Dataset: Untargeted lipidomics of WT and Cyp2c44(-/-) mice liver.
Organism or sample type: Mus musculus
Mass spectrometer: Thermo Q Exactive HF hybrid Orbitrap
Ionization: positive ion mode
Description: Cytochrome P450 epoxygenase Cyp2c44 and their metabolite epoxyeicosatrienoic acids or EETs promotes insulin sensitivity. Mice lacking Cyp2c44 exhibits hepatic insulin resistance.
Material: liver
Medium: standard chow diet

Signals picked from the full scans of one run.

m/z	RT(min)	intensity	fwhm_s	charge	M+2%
629.4399	7.66	5.1e6	4	1	-
730.5022	7.66	3.3e6	5	1	-
624.5188	7.66	2.9e6	9	1	-
698.5370	7.66	2.3e6	10	1	-
441.2972	7.66	2.3e6	3	-	-
645.4712	7.66	2.2e6	3	1	-
809.5531	7.66	2.0e6	6	-	-
627.4253	7.66	2.0e6	3	-	-
498.4514	7.66	2.0e6	5	-	-
571.4727	7.66	1.9e6	6	1	-
768.5577	7.66	1.9e6	5	1	-
498.4872	7.66	1.7e6	4	-	-
682.4899	7.66	1.6e6	16	1	-
690.5315	7.66	1.5e6	6	-	-
810.6046	7.66	1.4e6	8	1	-
870.6255	7.66	1.3e6	5	-	-
315.2318	7.66	1.2e6	5	-	-
608.4546	7.66	1.1e6	16	-	-
591.4596	7.66	1.0e6	23	-	-
758.5717	7.66	9.9e5	5	-	-
665.4817	7.66	9.9e5	12	-	-
714.5341	7.66	9.4e5	3	-	-
684.5047	7.66	9.4e5	7	-	-
347.1852	7.67	6.1e6	9	1	-
603.4257	7.67	5.8e6	9	1	-
862.5615	7.67	4.8e6	7	1	-
801.5484	7.67	4.5e6	7	-	-
752.5242	7.67	4.0e6	4	1	-
792.5776	7.67	3.7e6	4	1	24
471.2864	7.67	3.3e6	8	1	-
552.1960	7.67	3.3e6	4	1	31
836.5836	7.67	2.8e6	7	1	-
845.6096	7.67	2.4e6	16	1	-
612.5572	7.67	2.3e6	8	1	-
647.4865	7.67	2.2e6	3	1	-
650.5003	7.67	2.2e6	15	1	-
673.5031	7.67	1.9e6	4	-	-
664.5150	7.67	1.9e6	5	1	-
748.5511	7.67	1.9e6	5	-	-
746.5376	7.67	1.8e6	4	-	-
671.4906	7.67	1.8e6	7	-	-
205.6373	7.67	1.7e6	4	-	-
668.4088	7.67	1.7e6	3	-	-
613.4457	7.67	1.5e6	4	-	-
629.4764	7.67	1.4e6	4	-	-
205.6435	7.67	1.3e6	3	-	-
458.3832	7.67	1.3e6	6	-	-
215.1794	7.67	1.1e6	6	-	-
611.4304	7.67	1.0e6	3	-	-
627.4623	7.67	1.0e6	5	-	-
818.5331	7.67	9.9e5	3	-	-
828.5717	7.67	9.7e5	6	-	-
363.2893	7.67	9.0e5	6	-	-
790.5588	7.67	9.0e5	3	-	-
582.5457	7.68	6.6e6	9	1	8
425.3599	7.68	6.1e6	3	-	-
812.5448	7.68	5.3e6	6	1	-
420.4044	7.68	4.5e6	3	-	-
738.4717	7.68	3.3e6	4	1	-
726.5085	7.68	2.6e6	7	1	-
273.2285	7.68	2.4e6	6	-	-
860.5205	7.68	1.8e6	5	-	-
585.4143	7.68	1.5e6	7	1	-
870.5623	7.70	4.0e6	3	-	-
650.5363	7.70	4.0e6	4	1	-
872.5762	7.70	3.6e6	4	1	-
740.4865	7.70	2.9e6	4	1	-
832.5864	7.70	2.3e6	5	1	-
568.5299	7.70	1.9e6	11	1	-
406.3312	7.70	1.9e6	4	-	-
742.5029	7.70	1.8e6	6	-	-
887.6383	7.70	1.3e6	6	1	-
615.4634	7.70	1.2e6	5	-	-
652.5881	7.70	1.2e6	13	-	-
574.4831	7.70	9.0e5	9	-	-
843.5958	7.71	8.8e6	6	-	-
621.4361	7.71	7.5e6	5	1	-
654.4946	7.71	4.8e6	10	1	-
1070.7858	7.71	2.7e6	4	1	-
592.4929	7.71	2.1e6	13	-	-
615.4994	7.71	2.0e6	4	-	-
275.2004	7.71	9.8e5	4	-	-
529.4252	7.71	9.4e5	5	-	-
882.6835	7.72	5.6e6	6	1	22
299.2005	7.72	3.7e6	17	1	-
670.4898	7.72	2.3e6	9	-	-
861.5165	7.72	2.1e6	5	-	-
662.5000	7.72	1.5e6	6	1	-
513.4305	7.72	1.3e6	3	-	-
405.7856	7.72	1.2e6	4	-	-
289.2161	7.72	1.1e6	3	-	-
519.5127	7.74	2.5e6	4	-	-
537.5236	7.74	2.4e6	4	-	-
455.3284	7.74	1.6e6	5	-	-
906.5747	7.74	1.5e6	3	-	-
489.3123	7.74	1.5e6	7	-	-
526.4097	7.74	1.4e6	4	-	-
554.5483	7.74	1.0e6	6	-	-
538.5201	7.74	1.0e6	15	-	-
484.3991	7.74	9.6e5	9	-	-
506.3383	7.74	9.5e5	7	-	-
624.5574	7.74	8.8e5	9	-	-
605.4607	7.75	3.5e6	9	-	-
456.3498	7.75	1.6e6	3	-	-
668.6182	7.75	1.4e6	6	-	-
322.1860	7.75	1.0e6	12	-	-
619.4569	7.75	9.8e5	7	-	-
762.5082	7.77	9.2e6	5	1	-
564.5348	7.77	2.9e6	4	-	-
888.5762	7.77	2.7e6	6	1	-
314.3052	7.77	2.3e6	5	-	-
594.5819	7.77	1.1e6	6	-	-
665.4334	7.78	6.6e6	3	-	-
454.3883	7.78	6.5e6	4	1	-
824.5444	7.78	2.6e6	6	1	-
738.5081	7.78	2.5e6	5	1	-
710.4551	7.78	1.8e6	4	1	-
297.2787	7.78	1.1e6	5	-	-
810.5083	7.79	5.4e6	4	1	-
812.5813	7.79	5.2e6	5	1	-
686.4851	7.79	5.2e6	11	1	-
764.5227	7.79	4.5e6	6	1	-
788.5240	7.79	3.7e6	4	1	-
482.4925	7.79	2.4e6	4	1	-
664.4795	7.79	2.2e6	13	-	-
670.4624	7.79	1.2e6	5	-	-
622.5772	7.79	1.2e6	10	-	-
783.5798	7.79	9.0e5	12	-	-
552.5341	7.80	6.5e6	6	1	-
315.1954	7.80	6.3e6	6	1	-
808.5481	7.80	6.2e6	5	-	-
555.4409	7.80	5.9e6	29	1	-
902.5779	7.80	5.5e6	5	1	17
885.5504	7.80	5.3e6	5	1	15
589.4460	7.80	4.8e6	28	1	-
255.1742	7.80	4.5e6	5	1	-
814.5588	7.80	4.3e6	5	1	-
924.5613	7.80	4.2e6	4	1	-
702.5080	7.80	2.7e6	5	1	-
666.4593	7.80	1.1e6	8	1	-
420.4041	7.80	1.0e6	3	-	-
896.6988	7.82	9.2e6	5	1	19
894.6021	7.82	8.7e6	4	1	20
920.5872	7.82	4.7e6	4	1	21
636.5197	7.82	3.3e6	9	1	-
624.5190	7.82	2.6e6	4	-	-
668.5097	7.82	2.4e6	8	-	-
209.1533	7.82	2.3e6	5	-	-
640.5146	7.82	2.3e6	5	-	-
625.5206	7.82	2.3e6	4	-	-
571.4718	7.82	2.1e6	6	1	-
581.4572	7.82	1.4e6	8	-	-
1084.8010	7.82	1.3e6	5	-	-
301.2160	7.83	4.3e6	5	1	-
752.5231	7.83	3.5e6	5	1	-
333.2056	7.83	3.4e6	10	1	-
472.3992	7.83	2.3e6	5	-	-
632.4898	7.83	2.3e6	5	-	-
836.5421	7.83	2.0e6	4	1	-
575.4664	7.83	1.6e6	5	-	-
634.5050	7.83	1.5e6	8	-	-
700.4993	7.83	1.1e6	13	-	-
640.5870	7.83	1.1e6	13	-	-
746.5343	7.83	1.1e6	4	-	-
567.4773	7.83	1.0e6	10	-	-
732.5180	7.83	9.3e5	8	-	-
802.5410	7.84	5.5e6	5	-	-
570.5458	7.84	3.5e6	7	1	-
648.5201	7.84	3.1e6	5	1	-
594.4502	7.84	2.9e6	4	-	-
592.4681	7.84	2.5e6	5	-	-
812.5441	7.84	1.7e6	5	1	-
712.4706	7.84	1.6e6	5	1	-
908.6992	7.84	1.2e6	6	1	-
631.4941	7.84	1.2e6	5	-	-
521.4359	7.84	8.8e5	5	-	-
267.2105	7.86	4.1e6	6	1	-
638.5349	7.86	3.8e6	8	1	-
339.2890	7.86	3.7e6	4	1	-
385.2730	7.86	2.8e6	4	-	-
576.4651	7.86	2.7e6	6	1	-
599.4456	7.86	2.4e6	3	-	-
858.5283	7.86	1.5e6	5	1	-
760.4926	7.86	1.5e6	5	1	-
468.4771	7.86	1.5e6	6	-	-
605.4801	7.86	9.9e5	4	-	-
538.4817	7.86	8.9e5	4	-	-
307.1901	7.87	8.9e6	8	1	-
566.4544	7.87	5.6e6	4	1	16
447.2865	7.87	4.4e6	3	1	-
1112.7671	7.87	4.2e6	4	1	31
846.5659	7.87	3.4e6	4	1	-
447.4146	7.87	2.8e6	6	1	-
484.4703	7.87	2.0e6	6	-	-
470.4554	7.87	1.9e6	4	-	-
698.5357	7.87	1.7e6	6	1	-
641.3753	7.87	1.6e6	8	-	-
601.4828	7.87	1.1e6	10	-	-
760.5481	7.87	1.1e6	12	-	-
680.6195	7.87	9.0e5	27	-	-
